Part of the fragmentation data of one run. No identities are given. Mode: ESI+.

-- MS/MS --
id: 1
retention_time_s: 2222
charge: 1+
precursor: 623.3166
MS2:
peak 147.117 29
peak 148.120 25
peak 149.124 9
peak 223.052 5
peak 244.998 15
peak 246.001 11
peak 247.002 22
peak 248.005 5
peak 296.114 5
peak 297.115 5
peak 322.033 5
peak 323.035 10
peak 324.038 5
peak 378.095 9
peak 379.097 19
peak 380.100 14
peak 433.155 7
peak 434.158 40
peak 435.160 100
peak 436.163 94
peak 437.165 26
peak 568.257 5

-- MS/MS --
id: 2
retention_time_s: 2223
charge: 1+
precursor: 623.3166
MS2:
peak 216.147 4
peak 242.170 5
peak 243.214 5
peak 272.175 8
peak 273.207 7
peak 274.232 5
peak 336.279 6
peak 337.193 9
peak 338.204 7
peak 434.161 10
peak 435.201 28
peak 436.207 23
peak 437.201 4
peak 511.303 9
peak 512.254 28
peak 513.266 21
peak 567.318 8
peak 568.383 44
peak 569.347 100

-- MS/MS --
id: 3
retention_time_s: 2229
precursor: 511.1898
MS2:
peak 223.052 99
peak 224.056 88
peak 225.058 29
peak 241.063 13
peak 242.066 11
peak 279.115 18
peak 280.119 23
peak 281.121 12
peak 297.126 7
peak 298.129 12
peak 299.130 5
peak 397.061 8
peak 398.064 20
peak 399.067 15
peak 453.124 18
peak 454.127 95
peak 455.130 73
peak 511.192 100

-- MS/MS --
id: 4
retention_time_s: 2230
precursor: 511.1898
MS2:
peak 222.982 11
peak 223.993 10
peak 279.140 6
peak 280.078 7
peak 398.065 5
peak 453.207 19
peak 454.151 100
peak 455.110 72

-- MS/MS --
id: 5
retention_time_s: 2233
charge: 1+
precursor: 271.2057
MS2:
peak 121.031 8
peak 159.002 42
peak 187.139 4
peak 215.090 100

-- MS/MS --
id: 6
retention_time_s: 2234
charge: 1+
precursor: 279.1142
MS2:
peak 159.078 4
peak 187.048 9
peak 205.009 18
peak 215.061 39
peak 223.003 100
peak 261.239 7

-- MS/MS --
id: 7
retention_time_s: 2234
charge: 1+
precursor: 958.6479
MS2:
peak 134.009 5
peak 149.148 5
peak 223.052 14
peak 241.165 5
peak 271.206 17
peak 279.115 30
peak 335.178 20
peak 338.343 6
peak 355.161 5
peak 433.155 11
peak 437.785 5
peak 453.124 26
peak 464.403 5
peak 477.952 4
peak 500.689 5
peak 509.186 100
peak 565.252 18
peak 587.781 4
peak 621.311 97
peak 699.483 5
peak 772.683 5
peak 853.134 5

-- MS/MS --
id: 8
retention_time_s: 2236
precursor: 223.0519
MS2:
peak 135.084 5
peak 141.096 7
peak 143.018 12
peak 157.068 13
peak 158.981 48
peak 183.067 8
peak 187.070 5
peak 205.046 100
peak 205.967 7
peak 207.042 6

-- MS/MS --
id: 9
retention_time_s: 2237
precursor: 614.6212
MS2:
peak 283.121 11
peak 359.116 15
peak 387.445 10
peak 395.354 13
peak 475.511 21
peak 502.504 22
peak 503.472 20
peak 508.232 11
peak 511.363 11
peak 523.601 10
peak 541.478 20
peak 542.316 15
peak 554.654 18
peak 555.542 19
peak 558.484 17
peak 559.387 15
peak 571.091 13
peak 579.594 24
peak 596.460 65
peak 597.534 100
peak 605.848 10
peak 606.547 13

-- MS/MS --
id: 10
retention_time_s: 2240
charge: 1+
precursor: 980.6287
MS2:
peak 577.668 47
peak 643.429 100
peak 839.871 4
peak 894.948 5
peak 895.851 14
peak 924.632 4
peak 962.998 10
peak 963.748 6

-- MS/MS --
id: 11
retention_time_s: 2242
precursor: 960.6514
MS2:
peak 621.382 36
peak 622.393 100
peak 623.376 84

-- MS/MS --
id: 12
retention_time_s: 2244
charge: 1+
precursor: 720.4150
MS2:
peak 184.056 8
peak 357.195 9
peak 364.287 20
peak 579.529 5
peak 621.341 100

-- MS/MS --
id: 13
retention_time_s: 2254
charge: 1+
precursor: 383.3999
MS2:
peak 115.034 4
peak 128.884 9
peak 151.055 5
peak 152.985 5
peak 177.156 5
peak 239.298 5
peak 255.295 7
peak 256.990 5
peak 263.292 6
peak 269.214 4
peak 271.057 9
peak 281.327 4
peak 285.345 43
peak 309.345 6
peak 323.272 21
peak 324.363 6
peak 325.340 10
peak 327.232 4
peak 337.301 9
peak 341.336 5
peak 365.359 100
peak 366.341 24

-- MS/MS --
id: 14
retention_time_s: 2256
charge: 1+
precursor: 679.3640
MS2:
peak 227.260 13
peak 279.838 10
peak 323.386 13
peak 361.184 14
peak 373.354 12
peak 401.309 10
peak 407.206 13
peak 412.774 12
peak 433.353 11
peak 477.318 12
peak 553.457 13
peak 592.487 31
peak 601.682 30
peak 602.494 9
peak 603.819 30
peak 619.336 21
peak 637.024 11
peak 643.592 16
peak 644.305 10
peak 657.060 17
peak 661.339 100
peak 662.356 45

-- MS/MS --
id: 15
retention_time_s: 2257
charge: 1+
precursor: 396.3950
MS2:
peak 97.101 6
peak 109.101 4
peak 128.954 7
peak 141.011 5
peak 141.070 4
peak 143.086 5
peak 147.021 7
peak 159.081 17
peak 175.016 6
peak 195.057 5
peak 205.041 8
peak 211.051 4
peak 223.052 100
peak 239.046 6
peak 241.063 24
peak 284.331 18
peak 378.372 13
peak 396.398 9

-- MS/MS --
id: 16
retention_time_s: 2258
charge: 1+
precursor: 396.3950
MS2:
peak 123.133 6
peak 223.048 45
peak 267.197 5
peak 284.343 25
peak 306.315 5
peak 323.372 5
peak 324.383 10
peak 330.722 5
peak 333.300 5
peak 336.139 7
peak 337.066 11
peak 341.213 5
peak 350.371 11
peak 351.204 7
peak 360.331 8
peak 361.259 8
peak 364.374 8
peak 365.428 5
peak 366.362 5
peak 369.420 4
peak 378.398 100
peak 379.433 13

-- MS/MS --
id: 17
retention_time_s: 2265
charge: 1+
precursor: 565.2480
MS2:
peak 241.203 4
peak 271.144 9
peak 279.149 6
peak 335.168 14
peak 453.147 6
peak 509.219 100
peak 547.450 12

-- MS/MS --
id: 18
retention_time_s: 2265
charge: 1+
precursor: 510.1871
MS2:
peak 223.052 19
peak 224.055 11
peak 237.080 100
peak 238.080 32
peak 239.076 75
peak 453.124 6
peak 454.127 13
peak 510.188 15

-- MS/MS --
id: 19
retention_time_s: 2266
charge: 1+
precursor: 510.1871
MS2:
peak 237.095 16
peak 238.075 7
peak 239.084 15
peak 453.172 4
peak 454.205 15
peak 460.247 6
peak 461.185 100
peak 492.596 6

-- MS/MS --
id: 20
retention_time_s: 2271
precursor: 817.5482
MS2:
peak 120.966 10
peak 163.112 23
peak 184.074 4
peak 219.175 100
peak 313.275 18
peak 385.274 12
peak 407.256 19
peak 433.233 17
peak 505.234 35

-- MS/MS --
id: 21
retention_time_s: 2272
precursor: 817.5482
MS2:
peak 219.139 11
peak 433.218 6
peak 505.303 34
peak 576.303 80
peak 632.352 100
peak 688.375 18
peak 799.623 4

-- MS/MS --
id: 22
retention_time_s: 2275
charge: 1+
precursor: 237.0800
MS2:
peak 116.968 50
peak 134.979 4
peak 195.036 35
peak 207.069 4
peak 223.064 8
peak 237.080 100

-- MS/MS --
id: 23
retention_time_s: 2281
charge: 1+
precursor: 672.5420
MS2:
peak 363.274 5
peak 475.433 42
peak 500.466 5
peak 501.430 4
peak 560.443 100
peak 612.583 19
peak 613.601 7
peak 657.665 4

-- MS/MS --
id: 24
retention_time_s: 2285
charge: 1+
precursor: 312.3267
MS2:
peak 95.111 2
peak 97.079 2
peak 99.120 2
peak 128.963 3
peak 139.174 2
peak 152.197 2
peak 195.208 2
peak 226.938 4
peak 230.018 1
peak 236.082 3
peak 239.237 4
peak 240.240 3
peak 249.240 2
peak 252.148 2
peak 253.219 3
peak 257.289 4
peak 277.314 5
peak 284.346 5
peak 294.252 15
peak 295.142 13
peak 295.861 2
peak 312.322 100

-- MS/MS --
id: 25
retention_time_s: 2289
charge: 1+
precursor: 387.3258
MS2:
peak 173.104 5
peak 201.064 100
peak 202.142 8
peak 219.087 8
peak 370.353 14

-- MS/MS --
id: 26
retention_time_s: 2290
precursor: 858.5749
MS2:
peak 262.282 12
peak 435.305 15
peak 442.519 23
peak 473.369 13
peak 516.480 32
peak 534.500 14
peak 540.454 13
peak 598.552 21
peak 673.740 84
peak 677.353 13
peak 696.717 26
peak 728.541 13
peak 771.719 100
peak 773.145 19
peak 774.334 15
peak 798.566 23
peak 799.803 13
peak 800.620 16
peak 822.514 12
peak 823.738 13
peak 840.599 40
peak 841.853 28

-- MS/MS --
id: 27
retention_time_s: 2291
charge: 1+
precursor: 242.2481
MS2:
peak 82.046 18
peak 88.046 5
peak 135.008 10
peak 138.081 4
peak 140.923 5
peak 142.168 7
peak 155.141 11
peak 166.960 10
peak 172.164 21
peak 178.996 16
peak 182.184 12
peak 187.177 5
peak 201.774 11
peak 205.233 5
peak 207.180 19
peak 214.152 7
peak 225.268 100
peak 242.245 88

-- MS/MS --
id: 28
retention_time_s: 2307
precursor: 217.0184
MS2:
peak 114.122 7
peak 128.989 14
peak 147.129 9
peak 155.035 45
peak 156.998 56
peak 158.184 4
peak 172.991 83
peak 175.925 5
peak 189.143 9
peak 199.137 100

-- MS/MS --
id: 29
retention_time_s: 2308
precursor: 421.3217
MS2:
peak 71.100 13
peak 127.048 50
peak 128.118 32
peak 129.068 7
peak 151.141 6
peak 155.017 8
peak 261.301 7
peak 263.227 12
peak 275.143 22
peak 276.109 44
peak 277.118 42
peak 293.229 11
peak 294.197 18
peak 295.203 24
peak 307.227 6
peak 337.238 10
peak 361.363 7
peak 376.251 73
peak 377.235 8
peak 403.440 100
peak 404.418 18
peak 412.217 10

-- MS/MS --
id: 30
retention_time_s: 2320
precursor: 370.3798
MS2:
peak 95.085 4
peak 116.968 13
peak 128.953 4
peak 195.036 100
peak 268.950 7
peak 310.998 10
peak 329.008 8
peak 352.358 95
peak 353.044 5

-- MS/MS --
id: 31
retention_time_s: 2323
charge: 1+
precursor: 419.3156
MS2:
peak 71.031 9
peak 84.999 24
peak 113.015 7
peak 127.021 79
peak 140.999 8
peak 148.934 13
peak 261.151 10
peak 275.057 100
peak 289.117 9
peak 293.124 48
peak 307.162 5
peak 401.332 4

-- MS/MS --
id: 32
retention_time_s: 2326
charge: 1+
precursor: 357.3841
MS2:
peak 112.885 39
peak 115.156 35
peak 121.976 33
peak 128.954 46
peak 136.973 39
peak 158.196 35
peak 219.034 34
peak 255.293 34
peak 288.686 39
peak 298.229 34
peak 312.328 100

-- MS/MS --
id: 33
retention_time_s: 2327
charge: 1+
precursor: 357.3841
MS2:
peak 175.056 7
peak 189.192 11
peak 209.069 5
peak 213.192 4
peak 225.238 4
peak 268.173 5
peak 270.019 4
peak 275.192 6
peak 287.316 7
peak 296.075 6
peak 312.368 100
peak 331.914 6
peak 339.387 29
peak 340.387 6
peak 348.376 7

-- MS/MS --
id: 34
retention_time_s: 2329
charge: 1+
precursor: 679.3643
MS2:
peak 184.098 15
peak 353.141 9
peak 362.164 8
peak 365.720 7
peak 368.434 10
peak 373.299 10
peak 459.727 7
peak 492.916 8
peak 524.380 7
peak 553.213 6
peak 565.724 7
peak 594.328 35
peak 605.666 9
peak 619.014 12
peak 619.620 7
peak 621.481 13
peak 623.305 14
peak 643.565 10
peak 660.526 10
peak 661.599 100
peak 662.628 42
peak 667.644 7

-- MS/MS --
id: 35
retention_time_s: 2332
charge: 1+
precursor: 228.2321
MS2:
peak 83.102 10
peak 86.111 7
peak 97.099 14
peak 100.103 12
peak 101.084 15
peak 102.056 50
peak 111.943 6
peak 112.992 6
peak 114.103 14
peak 116.153 6
peak 128.908 6
peak 130.168 24
peak 155.184 7
peak 156.048 7
peak 158.090 6
peak 168.124 24
peak 170.071 27
peak 171.062 7
peak 182.198 6
peak 193.168 88
peak 210.224 93
peak 211.179 100

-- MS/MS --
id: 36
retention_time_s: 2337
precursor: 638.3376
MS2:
peak 525.178 5
peak 526.185 17
peak 581.244 12
peak 582.247 100

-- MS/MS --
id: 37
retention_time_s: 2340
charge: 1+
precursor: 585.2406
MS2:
peak 211.129 28
peak 340.012 19
peak 566.867 6
peak 568.190 100

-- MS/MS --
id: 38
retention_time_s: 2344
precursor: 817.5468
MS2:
peak 381.400 4
peak 431.327 6
peak 433.260 35
peak 457.320 11
peak 459.368 10
peak 479.331 23
peak 481.326 19
peak 487.235 5
peak 505.286 100
peak 507.327 7
peak 576.270 6
peak 632.510 16
peak 687.271 4
peak 688.527 46
peak 732.657 5
peak 733.308 4
peak 744.491 25
peak 781.789 4
peak 799.569 28
peak 800.534 11

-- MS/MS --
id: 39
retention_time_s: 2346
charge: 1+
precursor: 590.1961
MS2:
peak 181.161 6
peak 227.148 6
peak 269.247 6
peak 336.128 6
peak 404.298 7
peak 410.455 6
peak 416.369 5
peak 428.204 6
peak 475.424 8
peak 483.535 6
peak 499.575 6
peak 529.680 25
peak 530.501 9
peak 531.567 11
peak 546.455 8
peak 554.685 8
peak 557.364 6
peak 562.476 8
peak 571.791 42
peak 572.497 60
peak 573.469 100
peak 574.469 8

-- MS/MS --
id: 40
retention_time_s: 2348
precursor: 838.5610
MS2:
peak 402.372 13
peak 418.299 9
peak 437.167 36
peak 461.391 11
peak 485.330 20
peak 504.319 19
peak 509.262 100
peak 510.580 8
peak 511.330 7
peak 604.426 8
peak 620.537 21
peak 644.042 9
peak 653.582 68
peak 695.872 17
peak 720.257 13
peak 753.363 10
peak 756.583 9
peak 764.489 29
peak 779.713 9
peak 780.606 14
peak 820.965 14
peak 821.581 8

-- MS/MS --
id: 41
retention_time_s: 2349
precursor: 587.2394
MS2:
peak 211.167 21
peak 339.921 4
peak 342.048 7
peak 529.578 6
peak 569.248 25
peak 570.201 100
peak 570.826 5

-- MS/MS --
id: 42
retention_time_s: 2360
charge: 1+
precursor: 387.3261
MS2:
peak 172.996 8
peak 201.105 100
peak 202.147 6
peak 219.079 8
peak 331.251 9
peak 369.380 11

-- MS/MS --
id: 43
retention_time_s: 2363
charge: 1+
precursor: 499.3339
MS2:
peak 387.209 13
peak 443.271 100
peak 499.334 14

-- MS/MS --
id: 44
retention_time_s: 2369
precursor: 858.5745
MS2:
peak 184.071 18
peak 422.443 27
peak 440.320 25
peak 503.310 17
peak 516.551 35
peak 524.253 24
peak 531.339 23
peak 545.969 18
peak 574.550 18
peak 602.425 18
peak 631.335 17
peak 673.754 48
peak 717.452 17
peak 771.746 83
peak 773.495 34
peak 799.823 100
peak 812.702 20
peak 816.023 24
peak 821.962 22
peak 828.877 16
peak 840.275 52
peak 840.890 28

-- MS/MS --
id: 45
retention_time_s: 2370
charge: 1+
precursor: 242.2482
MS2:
peak 102.036 20
peak 109.111 8
peak 113.963 7
peak 121.084 14
peak 125.128 13
peak 137.078 15
peak 138.065 20
peak 149.147 20
peak 179.225 10
peak 182.100 12
peak 183.100 19
peak 189.045 12
peak 197.092 13
peak 200.208 21
peak 206.205 8
peak 207.184 9
peak 208.188 8
peak 209.199 14
peak 215.176 15
peak 224.222 68
peak 225.169 100
peak 226.053 18

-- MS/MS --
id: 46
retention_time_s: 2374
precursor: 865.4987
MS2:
peak 463.315 46
peak 481.266 6
peak 509.231 100
peak 510.302 11
peak 527.313 6
peak 847.534 6

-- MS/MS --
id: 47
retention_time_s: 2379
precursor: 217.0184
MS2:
peak 95.089 4
peak 111.079 8
peak 119.112 5
peak 129.056 19
peak 133.004 6
peak 135.010 5
peak 155.113 80
peak 155.947 8
peak 157.058 54
peak 158.019 14
peak 171.104 6
peak 172.114 7
peak 173.145 88
peak 175.096 8
peak 199.207 100

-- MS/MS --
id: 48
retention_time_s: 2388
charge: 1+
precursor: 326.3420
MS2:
peak 157.116 6
peak 174.994 12
peak 213.218 11
peak 214.186 6
peak 232.923 5
peak 241.292 5
peak 242.182 8
peak 250.974 60
peak 266.241 35
peak 267.104 5
peak 270.279 7
peak 271.284 6
peak 284.327 7
peak 290.353 20
peak 298.350 23
peak 308.386 100
peak 309.190 29
peak 310.331 5

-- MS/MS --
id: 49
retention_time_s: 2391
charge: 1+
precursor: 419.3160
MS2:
peak 71.046 5
peak 85.067 14
peak 127.055 57
peak 148.986 19
peak 275.108 100
peak 293.151 35

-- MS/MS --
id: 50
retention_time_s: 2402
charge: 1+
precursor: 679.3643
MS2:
peak 184.133 23
peak 185.067 16
peak 257.199 18
peak 265.090 35
peak 521.412 14
peak 538.659 13
peak 563.678 14
peak 567.494 25
peak 574.540 20
peak 590.545 15
peak 605.594 16
peak 619.615 29
peak 621.632 45
peak 623.461 56
peak 635.581 48
peak 637.486 16
peak 643.974 18
peak 645.876 21
peak 651.591 12
peak 657.840 18
peak 661.567 72
peak 662.527 100

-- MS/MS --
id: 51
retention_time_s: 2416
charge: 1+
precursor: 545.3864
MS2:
peak 187.078 5
peak 220.928 6
peak 255.113 7
peak 267.145 5
peak 312.325 5
peak 365.060 5
peak 439.431 5
peak 459.866 6
peak 463.365 7
peak 467.509 5
peak 485.368 13
peak 487.083 6
peak 489.237 17
peak 492.483 9
peak 499.576 18
peak 500.787 5
peak 509.478 16
peak 510.458 8
peak 524.406 5
peak 527.466 100
peak 528.651 26
peak 536.781 11

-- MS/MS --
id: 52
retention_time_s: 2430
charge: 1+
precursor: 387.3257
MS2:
peak 173.183 8
peak 201.046 100
peak 202.073 5
peak 217.118 7
peak 219.023 10
peak 243.123 5
peak 369.263 8

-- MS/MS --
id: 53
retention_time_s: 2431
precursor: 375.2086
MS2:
peak 293.203 4
peak 319.157 100
peak 320.262 14
peak 357.383 15
peak 358.326 4

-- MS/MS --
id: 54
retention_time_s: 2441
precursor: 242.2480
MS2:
peak 102.104 16
peak 105.112 9
peak 127.115 8
peak 130.042 10
peak 149.016 10
peak 159.163 12
peak 166.167 10
peak 172.159 16
peak 180.183 10
peak 181.958 42
peak 183.199 73
peak 184.819 29
peak 187.206 21
peak 188.145 13
peak 200.197 24
peak 201.041 32
peak 206.214 14
peak 207.261 49
peak 213.998 39
peak 223.170 40
peak 224.135 100
peak 225.159 68

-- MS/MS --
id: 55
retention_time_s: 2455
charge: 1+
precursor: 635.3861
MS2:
peak 161.097 5
peak 345.125 46
peak 373.157 7
peak 401.188 100
peak 429.220 9
peak 457.251 50
peak 523.262 6
peak 579.322 4

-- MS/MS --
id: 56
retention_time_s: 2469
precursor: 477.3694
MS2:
peak 137.069 7
peak 169.018 7
peak 197.121 7
peak 234.180 5
peak 235.222 6
peak 243.268 5
peak 285.338 8
peak 305.775 6
peak 363.293 14
peak 386.702 6
peak 389.452 12
peak 405.386 7
peak 411.452 5
peak 417.412 10
peak 419.408 18
peak 420.302 12
peak 421.497 7
peak 431.405 11
peak 441.239 10
peak 449.670 6
peak 459.434 100
peak 460.438 48

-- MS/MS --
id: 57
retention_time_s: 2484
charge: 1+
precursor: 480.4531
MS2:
peak 165.200 6
peak 339.373 5
peak 363.179 7
peak 381.386 6
peak 383.246 6
peak 394.685 7
peak 408.350 9
peak 420.362 17
peak 434.338 35
peak 435.340 60
peak 438.448 5
peak 445.459 9
peak 462.396 100
peak 463.407 87
peak 464.544 4
peak 472.169 21

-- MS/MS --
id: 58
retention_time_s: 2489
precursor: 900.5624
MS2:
peak 263.090 21
peak 510.456 24
peak 545.309 56
peak 616.341 20
peak 617.655 40
peak 623.598 25
peak 682.676 24
peak 715.649 21
peak 727.499 22
peak 743.524 24
peak 780.593 20
peak 813.660 36
peak 815.469 100
peak 818.411 22
peak 828.003 21
peak 837.941 32
peak 841.609 36
peak 842.776 29
peak 855.552 22
peak 858.533 30
peak 868.639 53
peak 882.801 24

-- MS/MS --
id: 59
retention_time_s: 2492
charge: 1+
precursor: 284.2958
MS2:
peak 150.144 4
peak 249.229 47
peak 266.192 15
peak 267.255 100

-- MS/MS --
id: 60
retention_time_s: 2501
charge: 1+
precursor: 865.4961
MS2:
peak 463.187 44
peak 464.267 6
peak 509.204 100
peak 510.216 12
peak 527.271 6
peak 847.600 6

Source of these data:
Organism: Homo sapiens
Mass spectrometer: LTQ Orbitrap Velos
Study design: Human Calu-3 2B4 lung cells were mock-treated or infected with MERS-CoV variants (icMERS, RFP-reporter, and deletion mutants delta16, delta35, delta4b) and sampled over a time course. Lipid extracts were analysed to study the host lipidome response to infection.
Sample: time: 12 hours; material: Calu-3 2B4 cells; treatment: mock infection; method: lipidomics, positive mode
Title: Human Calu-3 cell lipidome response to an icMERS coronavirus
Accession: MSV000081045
